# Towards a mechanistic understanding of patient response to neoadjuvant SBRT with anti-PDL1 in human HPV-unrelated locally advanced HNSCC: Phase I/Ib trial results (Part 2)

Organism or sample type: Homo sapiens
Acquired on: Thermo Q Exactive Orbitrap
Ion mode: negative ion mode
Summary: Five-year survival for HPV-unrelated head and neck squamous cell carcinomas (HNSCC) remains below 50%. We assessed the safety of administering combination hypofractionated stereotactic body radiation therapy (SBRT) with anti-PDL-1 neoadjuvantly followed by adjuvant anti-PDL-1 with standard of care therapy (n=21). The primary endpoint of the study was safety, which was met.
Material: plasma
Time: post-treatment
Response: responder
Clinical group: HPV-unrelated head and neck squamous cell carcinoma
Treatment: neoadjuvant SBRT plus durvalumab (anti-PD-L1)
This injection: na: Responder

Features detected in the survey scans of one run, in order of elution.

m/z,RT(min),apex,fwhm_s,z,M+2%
154.086,4.30,4.2e3,2,-,-
178.962,4.32,6.4e3,4,-,-
196.072,4.32,5.6e3,7,-,-
145.014,4.32,4.9e3,4,-,-
96.976,4.33,2.6e4,9,-,-
130.058,4.34,6.0e3,11,-,-
122.966,4.34,5.9e3,3,-,-
83.049,4.34,5.4e3,4,-,-
120.895,4.35,5.1e3,4,-,-
177.859,4.35,4.8e3,4,-,-
131.045,4.36,1.0e4,9,-,-
174.040,4.36,5.4e3,2,-,-
166.025,4.36,4.6e3,5,-,-
131.035,4.37,2.5e4,3,-,-
180.858,4.37,9.2e3,21,-,-
116.042,4.37,6.8e3,5,-,-
152.885,4.37,6.8e3,15,-,-
188.057,4.37,5.5e3,7,-,-
129.988,4.38,5.7e3,21,-,-
99.055,4.38,5.5e3,4,-,-
128.009,4.38,5.2e3,5,-,-
180.972,4.40,5.3e3,4,-,-
176.935,4.40,4.9e3,6,-,-
136.897,4.41,1.0e4,2,-,-
104.010,4.41,7.6e3,15,-,-
120.895,4.41,6.1e3,3,-,-
150.961,4.41,5.8e3,5,-,-
164.010,4.41,5.1e3,5,-,-
190.061,4.41,4.7e3,5,-,-
102.063,4.41,4.1e3,3,-,-
152.034,4.42,4.7e3,4,-,-
157.024,4.43,6.1e3,4,-,-
118.941,4.43,5.5e3,17,-,-
253.217,4.43,5.0e3,4,-,-
145.061,4.44,5.7e3,6,-,-
150.001,4.44,4.3e3,4,-,-
145.014,4.45,7.9e3,16,-,-
131.035,4.45,2.0e4,7,-,-
117.019,4.45,7.7e3,3,-,-
163.025,4.45,5.2e3,4,-,-
183.076,4.45,4.1e3,3,-,-
174.040,4.48,4.1e3,3,-,-
156.055,4.49,6.9e3,26,-,-
178.858,4.49,5.2e3,10,-,-
167.070,4.49,5.1e3,12,-,-
219.175,4.49,5.1e3,10,-,-
124.003,4.49,4.2e3,2,-,-
98.011,4.50,8.7e3,18,-,-
79.016,4.50,5.7e3,9,-,-
144.065,4.50,5.7e3,8,-,-
227.830,4.51,4.9e3,12,-,-
136.897,4.52,1.0e4,7,-,-
180.077,4.52,7.1e3,21,-,-
202.072,4.52,5.8e3,27,-,-
134.023,4.52,5.4e3,9,-,-
120.895,4.52,5.3e3,5,-,-
153.054,4.52,5.2e3,21,-,-
107.037,4.52,5.1e3,4,-,-
197.117,4.52,5.1e3,5,-,-
121.014,4.52,5.1e3,16,-,-
145.024,4.52,5.0e3,4,-,-
208.072,4.52,5.0e3,4,-,-
106.016,4.52,4.9e3,3,-,-
131.045,4.53,1.2e4,12,-,-
110.968,4.53,5.7e3,3,-,-
153.091,4.53,5.5e3,14,-,-
131.081,4.53,5.4e3,19,-,-
128.009,4.53,5.3e3,6,-,-
157.024,4.53,5.3e3,3,-,-
281.248,4.53,4.7e3,6,-,-
183.066,4.53,4.6e3,13,-,-
121.059,4.53,4.2e3,5,-,-
253.217,4.53,4.2e3,4,-,-
139.075,4.54,5.5e3,5,-,-
92.013,4.54,5.0e3,13,-,-
81.008,4.54,4.7e3,2,-,-
206.897,4.54,4.7e3,2,-,-
133.059,4.54,4.0e3,5,-,-
131.035,4.54,1.9e4,4,-,-
163.025,4.55,5.1e3,8,-,-
178.902,4.55,4.4e3,4,-,-
156.000,4.58,5.9e3,14,-,-
96.976,4.59,2.2e4,17,-,-
174.040,4.59,4.6e3,7,-,-
92.963,4.59,7.3e3,32,-,-
110.974,4.59,7.2e3,35,-,-
145.061,4.59,7.1e3,23,-,-
161.912,4.59,6.8e3,37,-,-
154.013,4.59,6.6e3,4,-,-
173.056,4.59,5.7e3,4,-,-
209.067,4.59,5.6e3,23,-,-
130.094,4.59,5.1e3,12,-,-
111.038,4.59,5.1e3,3,-,-
144.065,4.59,5.0e3,10,-,-
154.935,4.59,5.0e3,3,-,-
196.072,4.59,4.8e3,8,-,-
158.089,4.59,4.2e3,3,-,-
143.035,4.60,7.0e3,4,-,-
391.021,4.60,6.5e3,20,-,-
163.050,4.60,5.4e3,12,-,-
186.077,4.60,4.3e3,8,-,-
148.014,4.61,7.7e3,19,-,-
133.014,4.61,5.8e3,10,-,-
159.939,4.61,5.8e3,5,-,-
182.988,4.61,3.7e3,4,-,-
106.003,4.64,6.7e3,8,-,-
106.016,4.64,4.4e3,5,-,-
169.050,4.64,4.2e3,4,-,-
131.035,4.65,1.6e4,6,-,-
96.031,4.65,4.3e3,5,-,-
195.051,4.65,4.0e3,4,-,-
239.077,4.66,5.8e3,9,-,-
76.011,4.66,5.3e3,4,-,-
139.075,4.66,5.1e3,5,-,-
253.217,4.66,5.1e3,5,-,-
154.013,4.66,4.8e3,6,-,-
178.902,4.66,4.5e3,4,-,-
142.995,4.66,4.3e3,4,-,-
131.045,4.68,1.1e4,4,-,-
148.039,4.68,6.1e3,3,-,-
109.022,4.68,5.7e3,18,-,-
130.058,4.68,5.3e3,12,-,-
152.082,4.68,4.9e3,8,-,-
144.073,4.68,4.5e3,5,-,-
118.950,4.69,6.2e3,19,-,-
130.094,4.69,5.6e3,13,-,-
150.001,4.69,5.4e3,10,-,-
248.978,4.69,4.9e3,6,-,-
138.018,4.70,9.2e3,5,-,-
157.024,4.70,5.3e3,13,-,-
120.895,4.70,4.8e3,6,-,-
155.081,4.70,4.3e3,6,-,-
131.035,4.71,1.8e4,2,-,-
171.076,4.71,6.3e3,17,-,-
182.988,4.72,4.3e3,4,-,-
129.988,4.73,5.3e3,5,-,-
124.058,4.73,5.2e3,13,-,-
172.105,4.74,5.7e3,10,-,-
156.997,4.74,4.0e3,4,-,-
118.925,4.75,3.6e4,4,-,-
105.029,4.75,7.2e3,21,-,-
153.091,4.75,7.0e3,10,-,-
143.034,4.75,5.7e3,7,-,-
145.097,4.75,5.3e3,8,-,-
118.941,4.75,5.2e3,7,-,-
142.995,4.75,5.0e3,4,-,-
110.968,4.75,4.9e3,20,-,-
83.049,4.75,5.3e3,14,-,-
76.011,4.75,5.2e3,4,-,-
199.097,4.76,4.3e3,7,-,-
195.051,4.76,4.2e3,6,-,-
116.047,4.76,4.2e3,5,-,-
131.035,4.77,1.8e4,7,-,-
156.029,4.77,4.7e3,7,-,-
185.056,4.77,3.9e3,8,-,-
134.023,4.78,6.1e3,6,-,-
160.976,4.78,5.3e3,4,-,-
184.072,4.78,4.9e3,7,-,-
227.830,4.78,4.6e3,6,-,-
142.974,4.78,3.8e3,4,-,-
346.055,4.78,3.7e3,6,-,-
211.882,4.79,5.5e3,7,-,-
148.039,4.79,4.4e3,15,-,-
172.061,4.80,4.4e3,3,-,-
118.925,4.81,3.2e4,8,-,-
391.021,4.81,5.6e3,4,-,-
114.042,4.81,4.7e3,5,-,-
144.044,4.81,4.5e3,8,-,-
68.995,4.81,4.0e3,5,-,-
138.018,4.81,8.8e3,5,-,-
143.035,4.81,5.6e3,7,-,-
102.063,4.81,4.9e3,12,-,-
124.002,4.81,4.6e3,3,-,-
190.928,4.82,4.6e3,9,-,-
76.011,4.83,4.9e3,2,-,-
180.972,4.83,4.7e3,7,-,-
254.961,4.83,4.5e3,3,-,-
156.000,4.84,6.5e3,3,-,-
160.934,4.84,6.3e3,6,-,-
111.038,4.84,5.7e3,13,-,-
126.934,4.84,5.7e3,5,-,-
142.995,4.84,4.9e3,8,-,-
314.827,4.84,4.2e3,4,-,-
163.025,4.87,4.0e3,2,-,-
131.081,4.88,3.5e3,4,-,-
164.082,4.89,4.5e3,3,-,-
154.013,4.89,4.2e3,3,-,-
92.963,4.89,4.2e3,3,-,-
171.076,4.90,6.6e3,5,-,-
83.049,4.90,5.2e3,9,-,-
221.067,4.90,4.8e3,7,-,-
178.902,4.90,4.0e3,4,-,-
182.988,4.91,5.0e3,5,-,-
110.071,4.91,4.2e3,6,-,-
131.035,4.92,1.4e4,6,-,-
165.029,4.93,5.5e3,4,-,-
183.066,4.93,5.3e3,4,-,-
186.077,4.93,4.2e3,3,-,-
133.998,4.96,4.2e3,10,-,-
346.055,4.97,3.8e3,3,-,-
160.934,4.97,4.8e3,6,-,-
